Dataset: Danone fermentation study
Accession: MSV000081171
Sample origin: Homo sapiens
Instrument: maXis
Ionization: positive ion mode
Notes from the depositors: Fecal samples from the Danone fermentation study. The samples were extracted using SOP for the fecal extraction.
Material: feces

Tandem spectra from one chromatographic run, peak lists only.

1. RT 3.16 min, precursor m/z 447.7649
> 89.0591; 77
> 133.0846; 71
> 166.0894; 48
> 177.1140; 64
> 188.1020; 50
> 233.0779; 73
> 234.0820; 100
> 235.0861; 50
> 254.1490; 48
> 439.2539; 96

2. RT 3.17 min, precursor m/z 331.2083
> 105.0324; 2
> 149.0589; 30
> 150.0630; 2
> 197.0094; 2
> 230.0715; 8
> 297.1714; 1
> 322.2227; 1
> 329.1463; 2
> 329.1935; 6
> 331.2095; 100

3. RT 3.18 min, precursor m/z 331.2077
> 81.0670; 3
> 105.0324; 6
> 149.0599; 47
> 150.0635; 2
> 230.0721; 5
> 247.0880; 3
> 255.1164; 2
> 311.1871; 3
> 329.1912; 11
> 331.2101; 100

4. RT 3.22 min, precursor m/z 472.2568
> 89.0602; 11
> 133.0854; 12
> 188.1039; 11
> 233.0776; 11
> 234.0847; 6
> 254.1423; 6
> 261.1067; 8
> 469.2530; 8
> 469.7553; 8
> 472.2578; 100

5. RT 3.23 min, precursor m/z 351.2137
> 215.0244; 4
> 230.0481; 3
> 235.0961; 7
> 293.1460; 4
> 333.1699; 6
> 333.2007; 7
> 343.1933; 3
> 349.1186; 5
> 349.1690; 13
> 351.2138; 100

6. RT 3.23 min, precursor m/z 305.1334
> 155.0240; 7
> 189.0036; 11
> 194.0973; 8
> 247.1731; 7
> 248.2835; 8
> 251.2175; 8
> 285.1290; 7
> 288.2156; 8
> 289.1049; 8
> 305.1348; 100

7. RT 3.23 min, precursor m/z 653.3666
> 163.0763; 5
> 184.0734; 5
> 336.1882; 5
> 337.1045; 100
> 337.1969; 5
> 338.1064; 14
> 343.1624; 18
> 441.1562; 10
> 593.3488; 5
> 653.3682; 18

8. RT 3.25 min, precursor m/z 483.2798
> 87.0426; 10
> 89.0593; 100
> 90.0638; 14
> 133.0850; 55
> 144.0766; 25
> 166.0916; 42
> 177.1109; 36
> 188.1040; 33
> 210.1149; 14
> 221.1379; 12

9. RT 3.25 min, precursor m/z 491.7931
> 89.0595; 86
> 133.0840; 100
> 166.0880; 68
> 177.1116; 72
> 188.1032; 49
> 210.1171; 64
> 232.1311; 63
> 483.2827; 99
> 483.7825; 94
> 491.7953; 57

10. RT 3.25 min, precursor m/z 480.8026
> 89.0587; 100
> 133.0847; 93
> 144.0767; 24
> 166.0927; 47
> 177.1122; 74
> 188.1028; 49
> 199.1251; 27
> 221.1365; 29
> 232.1247; 20
> 243.1547; 21

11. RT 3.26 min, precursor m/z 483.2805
> 89.0589; 100
> 133.0840; 74
> 144.0781; 20
> 166.0901; 50
> 177.1093; 39
> 188.1031; 46
> 199.1238; 15
> 210.1149; 20
> 221.1397; 20
> 232.1281; 26

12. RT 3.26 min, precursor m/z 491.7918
> 89.0584; 56
> 133.0818; 100
> 166.0919; 56
> 177.1121; 63
> 188.1029; 67
> 233.0731; 32
> 254.1482; 40
> 472.2923; 32
> 483.2832; 59
> 483.7857; 32

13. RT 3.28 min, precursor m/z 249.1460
> 113.0585; 9
> 119.0127; 8
> 129.0513; 13
> 152.0416; 10
> 173.0660; 8
> 181.0290; 9
> 207.1267; 11
> 217.0673; 8
> 227.0902; 11
> 249.1445; 100

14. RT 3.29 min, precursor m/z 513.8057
> 89.0598; 87
> 133.0848; 59
> 166.0913; 28
> 177.1113; 41
> 188.1028; 39
> 210.1192; 35
> 232.1312; 48
> 276.1538; 31
> 505.2937; 100
> 505.7966; 63

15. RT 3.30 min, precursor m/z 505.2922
> 89.0593; 100
> 133.0851; 97
> 144.0754; 25
> 166.0892; 24
> 177.1121; 32
> 188.1062; 33
> 199.1258; 23
> 232.1331; 23
> 254.1420; 16
> 277.1020; 15

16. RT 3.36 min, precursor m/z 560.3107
> 89.0599; 6
> 133.0851; 9
> 166.0894; 5
> 232.1300; 6
> 549.3181; 12
> 549.8267; 6
> 557.3028; 5
> 557.8364; 12
> 558.3367; 6
> 560.3123; 100

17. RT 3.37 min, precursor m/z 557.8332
> 89.0596; 73
> 133.0840; 79
> 177.1123; 85
> 188.1005; 30
> 210.1169; 39
> 254.1384; 31
> 276.1533; 68
> 549.3177; 63
> 549.8143; 50
> 557.8260; 100

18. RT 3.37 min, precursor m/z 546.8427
> 89.0598; 50
> 133.0854; 51
> 144.0782; 9
> 166.0886; 12
> 177.1102; 14
> 188.1050; 11
> 232.1304; 15
> 233.0771; 19
> 337.1048; 100
> 338.1046; 24

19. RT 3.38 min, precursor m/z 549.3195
> 89.0598; 25
> 133.0853; 23
> 177.1095; 7
> 210.1162; 9
> 232.1282; 9
> 233.0772; 17
> 254.1458; 10
> 337.1039; 100
> 338.1073; 24
> 339.1117; 7

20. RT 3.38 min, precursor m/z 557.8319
> 89.0608; 90
> 133.0844; 90
> 144.0791; 23
> 192.1074; 23
> 232.1306; 36
> 254.1428; 49
> 549.3186; 100
> 549.8220; 45
> 550.3155; 26
> 557.8281; 84

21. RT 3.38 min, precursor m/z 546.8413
> 89.0593; 22
> 133.0855; 23
> 144.0771; 8
> 177.1132; 8
> 188.1036; 10
> 233.0775; 17
> 337.0635; 7
> 337.1043; 100
> 338.1080; 24
> 544.2934; 8

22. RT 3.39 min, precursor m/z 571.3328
> 89.0584; 69
> 133.0857; 100
> 166.0887; 29
> 177.1114; 32
> 188.1002; 18
> 210.1138; 35
> 221.1363; 30
> 232.1304; 25
> 365.1353; 18
> 571.3351; 18

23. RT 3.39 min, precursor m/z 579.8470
> 89.0597; 58
> 133.0843; 46
> 144.0787; 30
> 177.1110; 32
> 210.1172; 20
> 267.1569; 24
> 337.1024; 23
> 571.3234; 39
> 571.8382; 27
> 579.8451; 100

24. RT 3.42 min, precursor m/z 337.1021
> 196.9948; 1
> 205.9247; 1
> 207.1022; 2
> 229.1566; 1
> 253.0919; 1
> 321.8215; 1
> 335.1105; 1
> 335.1391; 1
> 335.1830; 6
> 337.1048; 100

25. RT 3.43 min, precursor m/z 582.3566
> 80.0560; 13
> 89.0594; 100
> 124.0804; 13
> 133.0868; 92
> 155.1006; 23
> 177.1118; 84
> 199.1246; 33
> 221.1386; 35
> 243.1526; 25
> 265.1639; 15

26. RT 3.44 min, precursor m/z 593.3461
> 89.0597; 25
> 133.0856; 40
> 166.0888; 15
> 177.1109; 10
> 232.1306; 13
> 343.1651; 100
> 344.1677; 24
> 466.2332; 10
> 468.2471; 10
> 591.3188; 61

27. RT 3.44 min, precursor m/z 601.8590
> 89.0591; 43
> 133.0878; 43
> 177.1110; 34
> 232.1298; 22
> 254.1438; 23
> 289.1020; 38
> 337.1064; 22
> 593.3486; 78
> 593.8530; 34
> 601.8611; 100

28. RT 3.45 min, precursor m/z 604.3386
> 89.0587; 18
> 133.0877; 25
> 144.0784; 8
> 177.1131; 15
> 221.1439; 6
> 232.1317; 7
> 593.3523; 11
> 601.8493; 14
> 602.3563; 17
> 604.3381; 100

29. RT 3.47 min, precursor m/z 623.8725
> 89.0588; 42
> 133.0841; 76
> 177.1134; 29
> 468.2500; 56
> 593.3280; 34
> 615.3615; 72
> 615.8635; 47
> 621.3943; 25
> 622.0172; 26
> 623.8673; 100

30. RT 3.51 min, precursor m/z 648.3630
> 89.0595; 13
> 133.0835; 11
> 144.0833; 7
> 149.0583; 8
> 337.1042; 100
> 338.1053; 9
> 637.3739; 12
> 645.8837; 15
> 646.3973; 14
> 648.3659; 69

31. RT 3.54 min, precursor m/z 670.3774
> 89.0589; 22
> 133.0850; 16
> 177.1158; 13
> 265.1602; 9
> 659.3794; 13
> 661.4113; 9
> 667.3588; 10
> 667.9105; 16
> 668.4047; 39
> 670.3775; 100

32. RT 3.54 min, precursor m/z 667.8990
> 89.0599; 100
> 133.0853; 81
> 221.1371; 36
> 337.0979; 66
> 659.3926; 60
> 659.8917; 57
> 665.4265; 36
> 665.9177; 32
> 666.3834; 33
> 667.9004; 52

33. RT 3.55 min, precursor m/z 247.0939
> 149.1264; 7
> 182.0152; 7
> 188.0800; 8
> 211.1389; 11
> 215.0221; 11
> 223.0156; 8
> 225.0963; 10
> 236.1026; 9
> 244.1108; 9
> 247.0945; 100

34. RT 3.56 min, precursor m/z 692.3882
> 89.0581; 6
> 133.0841; 6
> 144.0816; 6
> 347.1527; 5
> 681.4078; 6
> 681.8876; 6
> 689.3777; 12
> 689.9106; 36
> 690.4033; 11
> 692.3887; 100

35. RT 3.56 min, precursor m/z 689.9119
> 89.0600; 22
> 133.0854; 25
> 177.1110; 16
> 221.1429; 17
> 337.1023; 13
> 679.9269; 14
> 681.8982; 16
> 687.4406; 21
> 687.9390; 49
> 689.9093; 100

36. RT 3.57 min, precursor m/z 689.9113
> 89.0573; 55
> 133.0858; 34
> 166.0907; 42
> 177.1080; 59
> 221.1398; 44
> 375.1824; 35
> 379.2145; 30
> 687.4154; 29
> 688.3586; 37
> 689.9014; 100

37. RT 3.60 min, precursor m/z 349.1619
> 156.0757; 4
> 161.1077; 4
> 167.1031; 5
> 188.9783; 4
> 254.8233; 4
> 320.1935; 4
> 333.2031; 4
> 347.1411; 6
> 347.1772; 5
> 349.1615; 100

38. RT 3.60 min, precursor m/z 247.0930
> 77.0332; 5
> 111.0762; 7
> 124.0477; 10
> 135.1141; 6
> 189.1301; 6
> 196.1427; 7
> 197.0060; 10
> 219.1281; 10
> 247.0927; 100

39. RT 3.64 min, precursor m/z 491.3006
> 80.0547; 24
> 89.0611; 54
> 102.0675; 39
> 124.0795; 16
> 133.0842; 78
> 155.0998; 60
> 177.1128; 100
> 199.1282; 25
> 281.1321; 17
> 386.9835; 16

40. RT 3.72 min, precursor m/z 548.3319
> 87.0444; 6
> 102.0651; 9
> 133.0842; 12
> 146.0949; 6
> 177.1126; 11
> 199.1234; 8
> 233.0752; 12
> 335.1871; 7
> 337.1027; 100
> 338.1077; 18

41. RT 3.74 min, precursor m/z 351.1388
> 111.0435; 9
> 125.0809; 9
> 183.1057; 9
> 233.1187; 10
> 244.2724; 10
> 251.1239; 12
> 266.0978; 12
> 333.2057; 38
> 349.1979; 100
> 351.1395; 67

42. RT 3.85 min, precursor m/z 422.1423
> 105.0325; 98
> 123.0809; 72
> 157.1014; 70
> 165.1245; 68
> 166.0938; 85
> 171.1492; 94
> 203.1297; 64
> 295.0277; 100
> 393.1415; 100
> 419.1629; 64

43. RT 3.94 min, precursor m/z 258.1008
> 105.0326; 30
> 160.9899; 15
> 163.0748; 23
> 164.0786; 20
> 179.0006; 23
> 197.0121; 39
> 197.0830; 15
> 206.0871; 15
> 215.0225; 74
> 258.1016; 100

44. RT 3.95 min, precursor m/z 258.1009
> 105.0336; 30
> 163.0755; 29
> 164.0782; 22
> 179.0015; 25
> 197.0116; 40
> 197.0832; 32
> 206.0880; 14
> 209.0658; 11
> 215.0226; 73
> 258.1004; 100

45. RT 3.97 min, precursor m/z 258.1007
> 105.0331; 21
> 163.0758; 23
> 164.0780; 27
> 179.0013; 16
> 191.0592; 8
> 197.0120; 34
> 197.0845; 24
> 206.0868; 14
> 215.0229; 53
> 258.1010; 100

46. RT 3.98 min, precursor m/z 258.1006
> 105.0345; 27
> 163.0755; 27
> 164.0787; 17
> 179.0017; 21
> 197.0105; 30
> 197.0821; 28
> 206.0862; 15
> 215.0221; 40
> 240.1309; 12
> 258.1004; 100

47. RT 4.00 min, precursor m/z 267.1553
> 84.8977; 5
> 105.0318; 9
> 110.0372; 5
> 113.0575; 7
> 122.0971; 4
> 148.0029; 4
> 164.0772; 5
> 223.0915; 5
> 250.8637; 4
> 267.1567; 100

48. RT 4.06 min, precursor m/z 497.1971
> 259.0952; 6
> 261.1091; 100
> 262.1150; 13
> 263.1192; 2
> 497.1962; 19

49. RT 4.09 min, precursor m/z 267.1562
> 126.0994; 6
> 153.0873; 4
> 161.1380; 8
> 163.1317; 4
> 209.1184; 5
> 217.0909; 4
> 223.1297; 4
> 231.1375; 5
> 265.2170; 4
> 267.1566; 100

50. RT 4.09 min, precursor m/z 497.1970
> 117.0715; 4
> 197.0939; 3
> 257.1104; 3
> 259.0936; 14
> 261.1096; 100
> 262.1128; 7
> 377.1609; 7
> 437.1762; 4
> 438.1826; 3
> 497.1985; 57

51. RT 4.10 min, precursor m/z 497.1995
> 117.0695; 4
> 175.1071; 6
> 259.0943; 48
> 260.1003; 10
> 261.1098; 100
> 262.1117; 10
> 317.1352; 4
> 377.1535; 10
> 437.1782; 12
> 497.2027; 55

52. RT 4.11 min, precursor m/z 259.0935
> 258.1005; 2
> 259.0021; 1
> 259.0935; 100

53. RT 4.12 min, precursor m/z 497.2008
> 259.0938; 100
> 260.0958; 9
> 261.1089; 43
> 262.1096; 4
> 437.1797; 5
> 497.1959; 17

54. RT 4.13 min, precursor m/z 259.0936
> 258.1016; 1
> 259.0939; 100

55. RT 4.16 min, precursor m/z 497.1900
> 99.0814; 4
> 173.1359; 5
> 259.0927; 15
> 261.1096; 100
> 262.1104; 17
> 317.1386; 7
> 377.1551; 6
> 381.1312; 4
> 437.1801; 15
> 495.2543; 5

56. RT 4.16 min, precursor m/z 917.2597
> 133.0647; 27
> 139.0761; 34
> 203.1062; 47
> 250.9130; 33
> 265.1404; 26
> 677.9778; 62
> 758.9259; 31
> 789.9865; 100
> 797.3135; 48
> 917.2729; 94

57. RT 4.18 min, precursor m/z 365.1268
> 179.0042; 52
> 189.1015; 57
> 197.0264; 52
> 200.0860; 55
> 207.0601; 68
> 215.0274; 51
> 341.0881; 51
> 347.1881; 100
> 363.1599; 88
> 363.2137; 55

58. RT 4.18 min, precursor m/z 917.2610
> 161.0935; 28
> 185.9469; 28
> 229.9192; 29
> 247.9239; 27
> 321.9282; 37
> 471.1873; 31
> 565.9694; 30
> 677.9697; 32
> 789.9925; 90
> 917.2623; 100

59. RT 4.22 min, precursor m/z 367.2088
> 135.0765; 8
> 193.0848; 6
> 219.0263; 7
> 243.0930; 5
> 287.1289; 5
> 313.2253; 6
> 348.1993; 8
> 365.1369; 100
> 365.2145; 15
> 367.2122; 56

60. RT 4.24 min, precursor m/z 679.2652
> 285.1096; 23
> 337.0997; 68
> 338.1118; 12
> 351.2123; 75
> 353.2287; 18
> 365.1328; 100
> 366.1351; 26
> 367.2059; 13
> 676.3480; 13
> 677.3624; 13

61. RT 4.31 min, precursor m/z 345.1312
> 105.0328; 22
> 149.0550; 27
> 157.1218; 11
> 163.0744; 50
> 164.0783; 12
> 179.0687; 60
> 193.1243; 11
> 201.1259; 11
> 287.0904; 11
> 345.1330; 100

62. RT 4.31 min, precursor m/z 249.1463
> 123.1141; 9
> 145.0893; 8
> 179.8619; 12
> 183.0988; 9
> 191.0280; 11
> 191.0712; 7
> 198.0872; 8
> 228.0625; 7
> 245.1139; 7
> 249.1465; 100

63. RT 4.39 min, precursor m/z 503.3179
> 143.0872; 10
> 159.1153; 16
> 201.1299; 9
> 233.0779; 19
> 234.0823; 10
> 261.1048; 21
> 261.1567; 11
> 441.2018; 12
> 501.2394; 11
> 503.3175; 100

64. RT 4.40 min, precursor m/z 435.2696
> 167.0662; 8
> 227.1271; 9
> 233.0809; 10
> 267.9648; 7
> 272.0819; 6
> 295.1566; 6
> 403.2410; 7
> 433.2197; 25
> 433.2480; 27
> 435.2700; 100

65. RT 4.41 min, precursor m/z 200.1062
> 109.0481; 12
> 131.0488; 8
> 155.0386; 6
> 156.1760; 8
> 157.9946; 6
> 163.1499; 18
> 169.0687; 8
> 177.9803; 7
> 182.0764; 9
> 200.1034; 100

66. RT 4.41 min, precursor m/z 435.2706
> 148.0427; 10
> 205.1643; 10
> 223.1284; 11
> 262.8617; 9
> 299.2062; 9
> 315.1627; 12
> 316.8016; 11
> 433.2122; 38
> 433.2556; 39
> 435.2711; 100

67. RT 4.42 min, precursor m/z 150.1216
> 95.0852; 14
> 105.0330; 100
> 106.0412; 15
> 106.8607; 8
> 106.8756; 9
> 121.0349; 9
> 122.0180; 10
> 128.9371; 12
> 134.0977; 9
> 135.1024; 82

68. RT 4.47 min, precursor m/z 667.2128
> 90.0517; 4
> 183.0810; 3
> 337.1059; 39
> 338.1039; 14
> 353.0985; 100
> 354.1023; 21
> 355.1041; 4
> 409.1774; 3
> 549.2325; 2
> 665.3044; 3

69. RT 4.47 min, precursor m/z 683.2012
> 337.1055; 6
> 338.1140; 9
> 339.1041; 6
> 353.0975; 100
> 353.2213; 6
> 354.1059; 21
> 355.1110; 10
> 360.1284; 6
> 365.1316; 13
> 366.1370; 8

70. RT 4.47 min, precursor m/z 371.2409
> 126.0900; 8
> 134.0947; 7
> 223.1652; 8
> 243.1435; 10
> 272.1686; 9
> 309.0443; 9
> 329.1909; 10
> 335.2283; 10
> 369.2466; 12
> 371.2413; 100

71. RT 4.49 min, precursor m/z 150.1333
> 91.0386; 18
> 95.0481; 10
> 105.0309; 52
> 106.0351; 29
> 135.1038; 100
> 137.1463; 8

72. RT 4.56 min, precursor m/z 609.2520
> 143.0836; 10
> 227.1410; 14
> 261.1058; 16
> 337.1087; 17
> 429.1935; 10
> 489.2127; 16
> 549.2424; 23
> 550.2244; 13
> 607.2941; 10
> 609.2585; 100

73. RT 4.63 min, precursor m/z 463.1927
> 95.0857; 1
> 168.1164; 1
> 232.0803; 1
> 233.0848; 2
> 347.1110; 12
> 348.1140; 3
> 460.7665; 2
> 461.2155; 3
> 461.2914; 3
> 463.1917; 100

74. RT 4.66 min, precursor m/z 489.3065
> 249.0893; 12
> 256.1886; 11
> 261.1020; 9
> 277.1741; 10
> 329.1874; 9
> 353.2296; 11
> 435.2191; 9
> 453.2501; 13
> 487.2577; 18
> 489.3041; 100

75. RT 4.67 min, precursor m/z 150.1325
> 95.0468; 22
> 105.0333; 60
> 107.0767; 13
> 120.0822; 13
> 134.0933; 35
> 135.1049; 100
> 136.1062; 12
> 148.0069; 19

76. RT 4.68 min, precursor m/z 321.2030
> 87.0415; 7
> 102.9746; 9
> 123.0844; 7
> 149.1037; 8
> 263.1241; 9
> 299.1709; 8
> 310.1405; 7
> 319.1381; 12
> 319.1865; 39
> 321.2051; 100

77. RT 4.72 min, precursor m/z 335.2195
> 105.0333; 3
> 149.0599; 8
> 150.0663; 4
> 269.1380; 7
> 279.2272; 3
> 280.2363; 5
> 333.1286; 3
> 333.1677; 15
> 333.1999; 9
> 335.2213; 100

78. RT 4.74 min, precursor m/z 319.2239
> 83.0481; 8
> 105.0344; 17
> 125.0965; 9
> 149.0630; 13
> 207.1757; 8
> 209.1545; 9
> 291.1654; 9
> 317.1380; 24
> 317.1775; 15
> 319.2202; 100

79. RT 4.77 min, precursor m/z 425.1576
> 126.0514; 73
> 134.1079; 100
> 180.9901; 98
> 210.0343; 82
> 221.9628; 77
> 266.1559; 66
> 275.1193; 70
> 387.2364; 77
> 423.1948; 70
> 423.2486; 95

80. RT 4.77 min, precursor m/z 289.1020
> 83.0775; 6
> 133.1006; 7
> 145.0740; 7
> 151.1069; 6
> 163.1034; 7
> 163.1566; 7
> 271.2243; 9
> 272.1071; 7
> 272.2134; 9
> 289.1053; 100

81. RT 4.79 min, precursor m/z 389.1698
> 93.0752; 7
> 95.0177; 8
> 217.0183; 10
> 279.2090; 7
> 316.1320; 8
> 325.1593; 9
> 329.1562; 14
> 373.2705; 13
> 386.2894; 7
> 389.1657; 100

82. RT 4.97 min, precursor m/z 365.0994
> 118.0244; 3
> 140.0013; 3
> 143.0844; 3
> 150.0992; 3
> 211.0992; 3
> 257.0652; 3
> 325.2559; 3
> 345.1666; 3
> 363.2119; 7
> 365.1016; 100

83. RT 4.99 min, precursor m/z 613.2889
> 227.1239; 17
> 245.0667; 15
> 365.1382; 20
> 425.1833; 45
> 453.1755; 26
> 471.1920; 17
> 610.3450; 15
> 611.2495; 22
> 611.3325; 29
> 613.2897; 100

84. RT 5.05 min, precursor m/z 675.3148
> 203.9706; 4
> 336.9979; 4
> 337.1008; 7
> 348.7834; 4
> 365.1348; 18
> 437.1936; 100
> 438.1985; 30
> 672.4252; 6
> 673.3448; 7
> 675.3073; 4

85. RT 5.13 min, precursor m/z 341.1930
> 105.0333; 12
> 163.0778; 12
> 223.1707; 4
> 255.1351; 4
> 269.1278; 4
> 323.1461; 4
> 339.1095; 6
> 339.1679; 7
> 339.2120; 3
> 341.1919; 100

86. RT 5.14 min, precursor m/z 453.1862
> 119.0860; 8
> 221.2320; 6
> 239.1470; 6
> 310.1514; 7
> 335.2416; 8
> 363.1460; 6
> 376.3102; 6
> 419.3089; 8
> 451.2670; 15
> 453.1873; 100

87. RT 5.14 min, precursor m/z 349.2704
> 159.0195; 10
> 195.1196; 10
> 229.0841; 9
> 236.2001; 12
> 267.0538; 10
> 267.2186; 12
> 307.1892; 15
> 328.9978; 15
> 347.2141; 10
> 349.2688; 100

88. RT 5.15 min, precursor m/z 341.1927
> 105.0334; 2
> 139.1074; 2
> 148.0510; 1
> 163.0754; 18
> 269.1394; 4
> 324.0235; 2
> 324.1205; 1
> 332.3071; 2
> 339.1104; 5
> 341.1920; 100

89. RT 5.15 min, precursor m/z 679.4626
> 337.1058; 11
> 338.1153; 2
> 341.1916; 3
> 364.1759; 2
> 365.1347; 15
> 366.1385; 8
> 677.3314; 2
> 677.3878; 3
> 677.4435; 2
> 679.4589; 100

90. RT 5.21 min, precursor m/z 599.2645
> 142.9397; 23
> 307.1901; 10
> 311.1262; 100
> 312.1244; 20
> 365.1343; 18
> 365.2363; 10
> 596.3113; 14
> 597.3087; 21
> 597.3570; 13
> 599.2643; 79

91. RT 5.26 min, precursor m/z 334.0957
> 105.0333; 9
> 149.0591; 100
> 150.0625; 15
> 334.0960; 11

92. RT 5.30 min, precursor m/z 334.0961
> 105.0333; 11
> 149.0593; 100
> 150.0629; 13
> 197.0112; 2
> 215.0217; 4
> 334.0965; 15

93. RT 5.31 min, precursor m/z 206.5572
> 105.0341; 100
> 112.9856; 10
> 123.0950; 9
> 136.0880; 9
> 166.0954; 10
> 179.0018; 35
> 195.0512; 40
> 197.0108; 40
> 198.0154; 11
> 204.0510; 12

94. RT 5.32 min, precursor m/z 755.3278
> 299.2590; 9
> 337.0573; 4
> 337.1057; 46
> 338.1107; 9
> 422.2674; 4
> 440.2795; 22
> 441.2101; 100
> 441.2821; 6
> 442.2133; 23
> 443.2116; 7

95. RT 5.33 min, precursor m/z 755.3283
> 149.0614; 19
> 299.2590; 10
> 337.1097; 34
> 440.2765; 27
> 441.2089; 100
> 441.2807; 12
> 442.2232; 12
> 444.2164; 8
> 753.3826; 10
> 753.4360; 13

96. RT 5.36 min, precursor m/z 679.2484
> 337.1046; 77
> 338.1070; 5
> 361.2326; 6
> 363.1196; 4
> 365.1351; 100
> 365.2267; 6
> 366.1414; 29
> 366.2227; 4
> 367.1483; 5
> 677.4401; 18

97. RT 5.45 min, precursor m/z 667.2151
> 233.0780; 7
> 337.1051; 100
> 337.2345; 3
> 338.1053; 20
> 339.1101; 3
> 339.2507; 14
> 353.1000; 12
> 354.0963; 2
> 373.2268; 7
> 391.2352; 2

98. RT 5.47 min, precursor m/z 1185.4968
> 705.3197; 3
> 825.3655; 3
> 885.3895; 4
> 1005.4236; 8
> 1006.4354; 6
> 1065.4601; 8
> 1066.4636; 6
> 1125.4695; 13
> 1126.4822; 10
> 1185.4934; 100

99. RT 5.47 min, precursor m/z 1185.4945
> 765.3362; 3
> 885.3901; 3
> 945.4078; 4
> 1005.4277; 7
> 1065.4574; 9
> 1066.4458; 5
> 1067.4529; 4
> 1125.4784; 12
> 1126.4767; 7
> 1185.4926; 100

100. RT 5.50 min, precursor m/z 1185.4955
> 765.3470; 3
> 885.3934; 3
> 945.4060; 4
> 1005.4263; 3
> 1006.4257; 3
> 1065.4541; 6
> 1066.4622; 3
> 1125.4722; 10
> 1126.4828; 5
> 1185.4958; 100

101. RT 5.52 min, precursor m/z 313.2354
> 93.0681; 3
> 105.0312; 4
> 139.1098; 3
> 149.0589; 100
> 150.0626; 3
> 167.1097; 3
> 253.1422; 6
> 279.2328; 10
> 293.2101; 5
> 313.2345; 81

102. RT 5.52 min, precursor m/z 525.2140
> 133.1021; 3
> 157.0902; 3
> 261.1088; 6
> 305.0985; 6
> 403.1756; 6
> 409.1299; 13
> 410.1329; 3
> 522.2777; 3
> 523.3338; 5
> 525.2128; 100

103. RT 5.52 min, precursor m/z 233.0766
> 101.0240; 10
> 103.0297; 5
> 106.9435; 2
> 121.9529; 3
> 158.0849; 3
> 172.0813; 4
> 188.0917; 2
> 215.1677; 3
> 233.0789; 100

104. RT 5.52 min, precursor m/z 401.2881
> 90.9758; 2
> 149.0573; 5
> 197.0981; 4
> 217.9020; 3
> 227.1833; 2
> 383.3383; 8
> 384.3231; 5
> 399.0556; 4
> 399.2441; 3
> 401.2892; 100

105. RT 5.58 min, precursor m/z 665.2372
> 335.1267; 3
> 337.1059; 67
> 337.2343; 2
> 338.1030; 15
> 339.1089; 3
> 351.0651; 4
> 351.1199; 100
> 352.1220; 15
> 353.1258; 5
> 661.8892; 4

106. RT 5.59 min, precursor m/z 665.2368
> 291.1989; 2
> 335.1256; 3
> 337.1032; 80
> 338.1068; 13
> 351.0604; 3
> 351.1198; 100
> 352.1243; 27
> 663.3383; 2
> 663.4287; 7

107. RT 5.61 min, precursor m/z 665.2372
> 175.1105; 2
> 335.1253; 4
> 337.1052; 85
> 338.1097; 19
> 351.1191; 100
> 352.1226; 22
> 357.1480; 6
> 661.8860; 2
> 662.1537; 3
> 663.4285; 17

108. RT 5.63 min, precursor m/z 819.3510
> 183.1139; 30
> 265.0966; 8
> 337.1055; 14
> 651.6415; 9
> 703.2761; 8
> 759.3426; 32
> 815.4765; 14
> 817.4249; 8
> 817.4780; 11
> 819.3483; 100

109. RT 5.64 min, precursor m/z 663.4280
> 133.0857; 22
> 254.1484; 11
> 337.1050; 44
> 351.1209; 66
> 660.1419; 14
> 660.5130; 15
> 661.3835; 39
> 661.6388; 29
> 661.8815; 24
> 663.4254; 100

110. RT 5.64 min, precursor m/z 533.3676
> 133.0857; 4
> 149.0589; 52
> 150.0613; 3
> 193.0882; 15
> 307.1160; 16
> 337.1139; 3
> 351.1470; 5
> 445.7742; 3
> 531.3615; 7
> 533.3683; 100

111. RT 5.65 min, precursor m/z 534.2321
> 105.0331; 14
> 149.0591; 100
> 150.0636; 11
> 193.0840; 12
> 307.1176; 22
> 308.1204; 9
> 347.1045; 9
> 351.1468; 4
> 531.3646; 10
> 534.2312; 4

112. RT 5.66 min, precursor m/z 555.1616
> 124.0790; 11
> 210.1170; 11
> 261.1028; 10
> 345.1789; 24
> 357.7044; 10
> 432.2139; 12
> 499.3084; 11
> 553.2379; 16
> 553.2892; 16
> 555.1578; 100

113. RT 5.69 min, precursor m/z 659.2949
> 289.1153; 5
> 337.1013; 11
> 345.1812; 100
> 346.1830; 21
> 347.1910; 2

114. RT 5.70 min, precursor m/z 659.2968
> 225.0281; 6
> 275.1455; 7
> 333.2368; 8
> 337.1031; 30
> 345.1333; 15
> 345.1801; 100
> 346.1821; 18
> 625.8553; 6
> 657.3984; 14
> 657.4375; 7

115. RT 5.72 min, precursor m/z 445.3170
> 173.8581; 3
> 191.1040; 4
> 223.1399; 4
> 233.0707; 4
> 305.1751; 4
> 417.9795; 3
> 429.3045; 4
> 443.2980; 4
> 443.3231; 5
> 445.3136; 100

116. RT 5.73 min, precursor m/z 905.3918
> 175.1111; 8
> 209.1292; 17
> 404.2516; 8
> 545.2683; 16
> 605.2879; 15
> 665.3047; 9
> 845.3673; 19
> 846.3699; 12
> 902.5174; 9
> 905.3907; 100

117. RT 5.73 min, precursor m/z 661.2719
> 133.0887; 5
> 291.0969; 16
> 337.1045; 62
> 338.1000; 4
> 345.1801; 33
> 347.1562; 100
> 348.1669; 12
> 349.1688; 6
> 366.1385; 4
> 627.7183; 4

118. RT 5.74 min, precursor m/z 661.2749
> 133.0862; 5
> 247.0239; 5
> 291.0927; 9
> 337.1015; 30
> 338.1028; 10
> 345.1746; 10
> 347.1599; 100
> 348.1635; 19
> 659.3435; 6
> 659.4044; 7
